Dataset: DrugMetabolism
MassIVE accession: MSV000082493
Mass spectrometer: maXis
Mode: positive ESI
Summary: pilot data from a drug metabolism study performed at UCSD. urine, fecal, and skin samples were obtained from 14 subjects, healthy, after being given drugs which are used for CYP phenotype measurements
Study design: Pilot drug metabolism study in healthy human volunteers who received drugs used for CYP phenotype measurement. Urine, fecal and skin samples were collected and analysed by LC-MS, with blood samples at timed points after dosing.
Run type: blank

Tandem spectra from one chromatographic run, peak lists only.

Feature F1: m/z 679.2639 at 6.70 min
87.042 2
108.081 7
115.073 3
117.088 7
137.105 4
166.125 5
175.132 4
233.173 4
337.105 56
338.110 5
365.137 100
366.140 29
677.480 2

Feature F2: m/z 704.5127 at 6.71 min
101.094 6
108.081 8
117.088 27
159.138 7
166.129 10
175.131 6
193.770 6
197.223 6
227.172 6
232.113 10
232.797 8
262.192 9
285.304 6
305.873 7
320.165 6
337.103 8
351.237 7
365.084 8
365.136 100
366.139 27
387.228 6
438.287 17
504.800 6
505.320 6
561.360 6
656.356 8
676.029 7
679.456 7

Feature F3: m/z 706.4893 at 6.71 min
81.026 4
137.104 7
155.075 4
157.099 5
166.127 10
175.133 18
191.128 4
195.153 4
203.089 4
233.176 6
248.164 4
261.132 6
284.265 5
289.093 4
290.163 4
299.213 4
323.905 4
329.859 4
337.109 6
337.235 4
365.136 100
366.137 14
367.158 4
467.807 4
505.366 4
583.392 5
704.512 5
706.482 47

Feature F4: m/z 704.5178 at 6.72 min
108.083 6
115.066 5
137.107 6
175.133 10
179.183 5
217.106 5
232.112 11
233.175 6
235.111 7
264.176 5
311.238 5
328.188 8
329.679 5
365.133 100
366.147 6
380.256 8
386.225 5
409.268 5
414.231 5
429.282 5
438.285 5
502.821 5
583.386 7
610.256 5
648.772 5
679.448 9
700.772 5
701.644 9

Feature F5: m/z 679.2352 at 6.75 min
99.078 3
101.094 3
115.059 2
115.078 3
117.087 9
157.120 4
166.126 6
175.131 3
216.176 2
233.176 2
291.216 2
337.106 58
338.110 10
365.137 100
366.139 22
367.138 4

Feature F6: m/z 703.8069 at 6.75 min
99.080 17
115.074 15
117.087 26
118.093 11
137.105 13
157.119 18
175.134 25
195.149 12
213.124 15
233.173 21
248.162 16
252.191 12
271.848 10
273.186 10
283.261 37
284.230 11
291.222 14
320.179 13
345.248 15
358.900 11
365.138 100
366.142 14
407.302 11
409.765 14
525.349 12
551.352 11
597.443 10
699.848 10

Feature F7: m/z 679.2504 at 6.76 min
108.085 4
115.072 3
117.088 12
137.103 5
157.122 4
166.128 2
175.132 13
233.175 7
262.196 2
291.216 3
337.105 56
338.107 9
365.136 100
366.144 28
367.143 4

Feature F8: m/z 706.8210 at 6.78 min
87.037 6
108.081 9
117.090 8
175.082 5
175.132 12
176.135 6
204.126 6
213.120 6
233.179 15
247.048 5
251.198 5
267.180 7
273.191 11
283.268 15
315.899 6
350.215 6
365.137 100
366.143 28
425.309 5
447.292 10
468.322 5
468.754 5
496.399 5
530.818 5
584.401 5
679.460 7
704.502 9
706.819 60

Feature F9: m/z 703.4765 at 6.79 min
87.050 12
108.086 19
115.072 25
117.088 38
137.103 12
166.127 16
175.133 27
186.125 20
233.174 38
262.129 12
262.208 12
283.263 14
287.190 15
291.219 11
305.868 12
309.853 12
312.339 10
320.683 11
361.249 10
365.138 100
438.295 12
447.295 16
506.342 14
554.873 14
584.395 11
640.462 13
655.342 14
678.075 12

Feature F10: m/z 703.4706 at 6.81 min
99.082 10
101.090 14
115.073 12
117.087 21
137.105 19
157.117 13
175.066 13
175.133 20
183.061 10
193.773 14
213.099 11
232.118 12
233.180 18
283.266 14
287.198 9
307.207 8
325.221 18
328.182 11
348.199 10
357.710 12
365.137 100
366.132 19
371.245 9
409.770 10
417.043 9
438.776 9
496.835 19
554.368 10

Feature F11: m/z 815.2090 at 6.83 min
115.074 7
149.043 7
167.055 16
221.088 8
225.044 16
233.179 8
239.100 14
281.049 12
285.012 9
295.106 8
299.063 35
300.064 15
312.208 7
341.019 7
342.915 8
355.068 100
356.066 22
357.067 18
359.031 19
374.087 9
387.138 12
415.031 8
416.030 9
429.102 7
503.105 24
504.114 7
577.117 7
813.617 12

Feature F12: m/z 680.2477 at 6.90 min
87.038 5
101.093 2
108.085 5
115.072 5
117.086 9
157.124 3
166.126 5
175.131 8
233.172 7
283.263 2
337.105 44
338.107 6
349.267 3
365.136 100
366.142 22
367.149 4
367.268 2
425.316 3
625.386 2
677.426 2

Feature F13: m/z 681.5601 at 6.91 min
101.091 3
108.081 5
115.073 4
117.087 14
135.099 2
137.103 5
166.126 4
175.131 13
233.179 9
337.106 46
338.108 6
349.258 2
365.137 100
366.144 17
367.135 4
681.568 14

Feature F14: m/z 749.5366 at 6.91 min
81.030 25
99.077 50
108.083 54
115.072 60
117.088 90
137.103 45
157.124 52
159.137 35
166.126 93
175.130 89
186.122 28
195.148 29
195.820 22
215.146 100
227.194 22
244.163 54
251.183 25
255.190 28
291.229 30
311.305 24
317.893 25
389.256 60
447.293 37
485.340 27
506.392 22
737.503 28
746.672 36
747.667 33

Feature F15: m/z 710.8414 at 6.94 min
117.089 12
137.101 7
160.979 13
175.136 29
195.803 12
215.167 9
244.157 9
259.193 8
273.185 8
293.207 8
337.111 10
359.744 9
365.138 100
366.137 31
367.146 10
368.232 11
393.150 9
427.373 9
429.275 7
440.074 11
622.430 9
690.708 8
706.814 14
707.154 21
707.207 9
707.581 14
708.488 8
708.570 13

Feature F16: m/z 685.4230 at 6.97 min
100.081 14
108.084 20
115.074 24
117.087 76
137.104 25
157.118 44
166.127 12
175.131 100
176.134 16
233.175 39
291.216 19
309.282 27
311.302 13
337.106 15
339.115 16
349.265 17
401.134 18
513.247 18
514.262 13
524.187 12
569.320 43
571.333 15
625.386 79
626.377 28
657.489 14
681.564 19
682.562 82
683.565 21

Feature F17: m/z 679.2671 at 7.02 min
337.105 47
338.111 17
365.084 2
365.136 100
366.140 25

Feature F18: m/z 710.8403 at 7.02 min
99.080 7
108.082 14
117.089 10
156.097 9
157.101 8
174.068 6
175.129 7
214.133 5
215.156 8
217.004 5
224.181 5
229.149 5
233.177 31
262.130 5
273.191 8
279.206 7
318.238 8
352.924 5
365.136 100
366.145 19
367.143 10
423.279 5
505.332 5
690.696 5
707.151 7
707.488 11
707.572 36
708.581 21

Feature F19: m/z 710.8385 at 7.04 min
99.077 10
108.082 12
115.070 12
117.090 9
137.101 9
157.123 6
166.122 9
175.132 10
195.152 5
233.176 15
244.163 7
252.243 5
273.187 5
298.890 6
314.269 5
317.896 5
365.137 100
366.138 42
389.258 5
390.272 6
418.255 5
447.292 5
484.342 7
503.330 5
706.591 6
707.579 25
707.640 8
708.583 17

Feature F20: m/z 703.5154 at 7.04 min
108.083 8
111.118 7
115.071 22
116.101 8
117.088 57
137.109 8
159.001 8
166.121 18
175.133 45
176.134 17
176.792 10
195.147 8
202.100 7
209.032 8
215.152 8
233.173 16
273.201 8
309.222 9
328.187 10
364.252 8
365.134 100
366.140 11
445.242 8
447.293 9
467.804 8
505.335 8
599.445 13
612.419 8

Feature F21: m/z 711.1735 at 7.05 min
87.040 9
99.077 17
117.086 23
137.106 14
158.985 12
166.132 13
175.129 17
176.134 10
186.124 20
224.168 15
233.173 12
273.187 8
277.879 8
291.208 11
302.205 18
331.230 10
337.905 8
365.138 100
366.086 15
366.138 52
411.379 8
456.809 8
466.348 8
473.788 10
541.395 13
707.590 36
708.580 33
709.580 22

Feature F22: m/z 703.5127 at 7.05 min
87.041 5
99.078 13
102.095 5
108.083 23
115.074 25
117.090 45
117.133 6
126.023 6
133.090 5
137.105 19
151.146 6
166.126 16
175.131 30
191.125 9
195.147 17
204.158 16
233.177 19
234.178 7
259.086 7
262.195 5
263.126 6
291.207 11
337.103 6
365.136 100
366.141 16
611.992 7
641.023 5
685.662 6

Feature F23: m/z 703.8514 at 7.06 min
87.039 22
108.084 42
115.074 33
117.087 64
118.091 13
137.105 38
157.119 17
159.136 13
166.126 36
173.129 15
175.129 36
195.147 13
203.099 13
204.155 21
215.166 27
233.176 22
246.149 10
262.187 10
291.214 35
309.279 25
347.826 10
358.765 10
365.138 100
366.143 29
375.923 11
469.414 10
483.356 20
695.447 11

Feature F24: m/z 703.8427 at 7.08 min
87.040 9
99.077 7
108.084 21
115.073 21
117.088 51
137.105 20
159.139 12
166.126 21
175.131 42
195.156 7
204.149 9
231.157 10
233.172 47
261.119 8
262.200 9
283.265 7
291.219 16
292.224 10
309.280 15
365.136 100
366.141 18
386.223 9
407.298 7
425.314 11
447.290 10
541.396 10
544.981 7
633.838 7

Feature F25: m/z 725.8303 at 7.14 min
117.088 15
117.107 7
137.102 7
157.103 12
195.156 7
231.163 6
232.112 17
291.220 14
300.161 6
305.868 12
318.276 6
327.078 9
328.188 6
331.209 8
351.233 9
364.249 11
423.087 7
473.280 7
495.282 16
496.833 7
532.325 6
552.336 8
621.408 9
663.453 36
664.466 14
679.491 6
685.445 6
725.828 100

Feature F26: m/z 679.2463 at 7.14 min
283.261 3
288.860 2
337.105 51
338.110 17
365.137 100
366.140 27
367.137 3
454.461 2

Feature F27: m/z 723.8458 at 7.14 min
99.080 32
115.070 20
116.083 17
117.090 30
166.129 17
175.134 20
233.174 21
273.190 20
290.158 19
337.125 20
349.171 17
357.202 24
383.144 17
413.364 16
467.824 16
481.235 17
495.261 19
496.271 18
551.329 27
607.396 26
608.406 16
621.417 17
641.439 18
663.451 100
664.473 26
665.453 19
685.435 26
716.537 18

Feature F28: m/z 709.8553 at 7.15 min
81.027 11
99.076 6
108.084 14
115.071 9
117.089 12
137.105 18
157.103 7
166.128 16
175.131 18
176.787 9
186.127 13
195.804 14
215.145 10
233.172 7
244.163 7
273.198 11
291.218 9
318.221 8
331.237 8
365.135 100
366.137 24
389.243 6
447.289 7
505.339 10
506.344 6
679.469 6
706.487 8
707.576 16

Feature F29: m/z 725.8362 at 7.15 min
99.078 23
108.080 11
117.088 22
173.111 10
175.091 12
175.135 59
221.118 11
233.176 28
261.135 18
320.336 12
388.716 12
423.199 10
467.818 10
495.287 16
496.269 10
496.330 13
505.327 10
551.329 22
552.365 11
560.843 10
607.388 23
608.380 20
663.460 30
664.455 35
665.458 13
685.430 14
706.306 10
725.832 100

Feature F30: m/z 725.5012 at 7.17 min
87.040 12
99.078 15
101.089 12
117.091 18
174.070 14
175.070 20
194.113 11
213.117 13
233.172 27
291.157 11
329.185 16
357.206 12
383.127 13
388.228 11
415.208 14
438.272 24
447.299 11
496.336 13
502.302 12
551.340 12
583.899 11
607.388 14
663.458 39
664.453 22
665.463 15
685.439 15
723.848 23
725.496 100

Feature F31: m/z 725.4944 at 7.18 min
87.036 7
115.072 6
117.087 20
157.120 7
166.130 7
174.071 7
175.134 12
233.175 16
297.712 6
307.088 8
318.168 6
319.176 6
379.702 6
438.276 6
461.027 6
467.315 7
495.275 12
505.347 7
551.319 9
607.392 21
609.394 6
622.442 9
663.451 25
664.459 6
679.464 11
685.446 6
718.503 7
725.493 100

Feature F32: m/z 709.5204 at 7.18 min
99.079 6
101.091 5
108.083 23
115.072 5
117.088 26
157.120 12
175.132 12
186.115 5
193.139 5
195.150 7
215.154 8
224.171 6
233.175 9
279.199 5
293.203 5
315.190 5
317.895 5
365.138 100
366.139 28
367.150 5
389.256 7
447.246 4
448.298 5
505.342 8
563.375 7
599.434 5
679.455 4
707.574 7

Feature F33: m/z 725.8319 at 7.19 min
99.079 7
101.096 18
108.083 24
115.070 10
117.089 20
137.106 12
157.120 13
161.060 7
166.129 9
215.152 9
232.114 19
247.832 7
248.164 8
253.191 9
267.169 8
319.179 8
357.199 13
467.308 9
551.333 11
552.344 10
590.878 7
607.387 16
663.456 32
664.453 20
685.437 11
723.836 10
724.180 9
725.831 100

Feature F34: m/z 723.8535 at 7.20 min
87.038 17
117.089 34
157.102 15
157.121 29
175.135 26
193.775 12
194.110 13
215.146 14
233.135 11
247.835 15
291.153 13
329.191 13
349.320 11
357.709 16
363.917 11
367.277 16
383.249 13
387.730 12
389.257 20
438.292 21
445.324 11
457.183 15
466.332 15
549.493 20
607.386 19
663.454 100
664.455 72
721.624 15

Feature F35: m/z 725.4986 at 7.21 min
99.078 18
115.074 36
117.088 37
166.125 21
175.131 23
191.123 12
193.768 13
204.154 18
261.132 15
262.196 15
305.881 12
342.912 17
358.202 17
416.244 12
472.277 17
495.257 13
505.328 13
523.479 16
525.359 14
551.328 23
607.390 12
622.039 12
663.455 44
664.464 21
665.469 13
685.435 23
718.830 20
725.492 100

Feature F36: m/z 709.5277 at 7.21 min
81.028 7
99.077 14
101.093 10
108.083 29
117.091 16
137.105 21
157.121 11
166.127 12
175.132 8
176.791 8
186.124 17
195.153 8
204.153 9
215.145 9
233.167 8
235.165 7
273.188 8
291.216 13
331.212 9
356.920 6
365.138 100
366.139 34
447.291 14
514.372 8
563.376 10
621.426 6
679.449 7
707.575 7

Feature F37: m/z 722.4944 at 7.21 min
99.080 40
117.086 39
137.101 21
157.125 35
161.077 17
175.126 24
215.149 19
233.174 23
267.178 20
291.218 23
358.200 17
398.776 19
400.267 33
409.764 22
438.282 31
467.805 21
495.261 31
496.328 39
538.997 18
551.318 31
554.859 23
563.382 20
607.391 28
608.403 21
623.425 18
663.457 100
664.456 29
719.478 18

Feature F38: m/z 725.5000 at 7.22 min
99.078 9
101.092 20
108.082 15
117.091 18
137.108 11
175.135 23
176.138 11
186.123 15
195.140 12
233.179 30
291.218 11
305.870 18
306.190 14
329.179 11
365.265 9
367.266 12
386.225 12
389.255 10
447.290 14
551.327 26
607.386 31
608.410 12
663.458 49
664.466 18
664.508 9
686.441 9
723.847 9
725.503 100

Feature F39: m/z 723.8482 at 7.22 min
99.080 30
117.087 79
157.118 32
175.132 100
209.053 20
233.181 18
336.925 20
348.203 18
363.903 21
409.294 21
438.281 19
466.295 26
467.312 21
483.152 19
495.260 28
509.830 19
525.352 29
551.322 31
552.343 19
607.387 41
608.388 23
663.462 60
664.458 67
665.449 25
685.448 28
690.470 21
721.454 22
723.852 35

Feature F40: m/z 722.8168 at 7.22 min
87.041 58
115.072 29
117.089 44
166.128 28
175.134 40
186.131 26
206.138 29
233.175 41
233.803 24
235.182 31
261.135 28
271.161 29
273.170 24
319.679 24
409.764 29
438.280 30
444.767 26
447.301 29
467.308 36
467.809 33
551.342 33
554.908 29
607.390 50
608.384 28
655.401 27
663.452 100
665.459 29
685.461 25

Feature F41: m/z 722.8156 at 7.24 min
99.075 21
101.094 18
108.081 32
117.089 80
146.112 22
175.131 64
194.115 19
214.118 17
224.165 18
233.172 50
262.134 25
279.862 18
306.206 22
310.201 26
357.192 16
383.258 18
438.291 17
447.302 23
467.312 30
495.258 16
496.367 20
505.339 19
526.853 18
582.417 16
607.394 23
663.449 100
664.447 26
665.458 17

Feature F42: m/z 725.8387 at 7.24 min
108.081 40
115.072 87
117.087 82
157.126 41
194.106 38
233.133 57
233.173 50
261.138 43
262.129 32
267.175 32
290.151 41
305.874 35
320.253 44
325.219 37
327.080 37
350.725 42
415.747 35
438.285 52
466.281 33
473.279 35
551.327 46
608.408 35
612.421 34
663.452 100
664.477 64
685.440 64
703.029 39
723.622 46

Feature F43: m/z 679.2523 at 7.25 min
337.106 46
338.112 14
339.109 4
365.136 100
366.139 35
367.142 4

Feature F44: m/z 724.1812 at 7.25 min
108.081 37
117.087 50
161.102 31
215.142 26
232.105 29
233.183 22
267.188 22
290.151 22
291.217 41
302.210 37
309.855 24
328.179 29
363.914 23
414.748 24
458.308 26
495.269 39
496.323 27
509.457 23
525.353 23
551.332 66
607.387 37
663.455 100
664.460 62
665.457 26
686.439 25
706.877 26
721.595 34
724.184 51

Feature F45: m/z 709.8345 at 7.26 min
81.029 5
99.078 6
108.086 12
115.074 10
117.087 20
137.106 10
157.119 16
166.130 16
175.134 17
195.146 7
195.801 5
215.146 11
233.178 6
234.184 6
235.159 5
273.186 11
279.191 6
291.221 5
365.137 100
366.138 17
389.252 6
447.295 9
505.299 7
505.343 13
543.881 6
563.386 9
621.424 10
707.586 6

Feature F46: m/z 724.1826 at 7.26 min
117.090 75
157.122 34
159.134 26
166.128 50
175.131 100
207.002 26
233.178 42
261.136 27
290.152 22
302.219 28
313.190 23
319.178 22
337.110 20
357.204 23
402.942 20
416.231 21
438.290 28
473.272 25
495.262 35
496.346 22
551.330 23
563.389 22
607.392 79
663.454 77
664.454 53
685.430 33
686.422 28
724.180 30

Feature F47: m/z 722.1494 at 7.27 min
99.077 20
101.094 23
115.070 26
117.093 37
175.133 25
215.145 31
244.168 20
247.829 43
267.177 33
307.215 20
319.172 22
389.255 24
409.274 44
409.776 31
438.283 38
466.315 20
467.304 27
495.270 33
496.324 22
496.839 24
525.352 26
525.858 32
551.328 24
554.894 30
607.392 22
663.456 100
685.426 20
715.519 20

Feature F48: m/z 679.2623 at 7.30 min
337.104 38
338.105 5
339.116 2
365.136 100
366.139 19

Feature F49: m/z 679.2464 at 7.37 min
118.956 2
159.140 2
175.130 2
270.136 3
271.048 3
276.133 3
337.104 70
338.110 7
339.105 6
365.136 100
366.141 32
367.141 7
395.031 2
459.960 3
478.822 2
631.051 2
636.052 3
655.966 2

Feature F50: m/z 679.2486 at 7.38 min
216.996 3
243.100 3
337.106 52
338.110 9
339.111 3
365.050 2
365.138 100
366.141 21
367.145 3
677.468 2

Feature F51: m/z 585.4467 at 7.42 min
80.946 13
108.083 13
126.073 8
163.077 17
180.996 14
194.770 18
229.138 12
233.084 11
251.125 10
269.934 10
273.109 9
274.929 9
278.829 9
281.302 8
297.285 10
300.085 10
329.964 10
349.113 16
350.135 10
366.158 14
419.049 9
437.889 10
444.917 10
500.037 11
522.657 9
558.015 16
567.885 10
585.446 100

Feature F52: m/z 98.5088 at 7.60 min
77.994 8
87.001 100
88.000 8
88.949 10
90.946 17
96.006 60
97.004 22
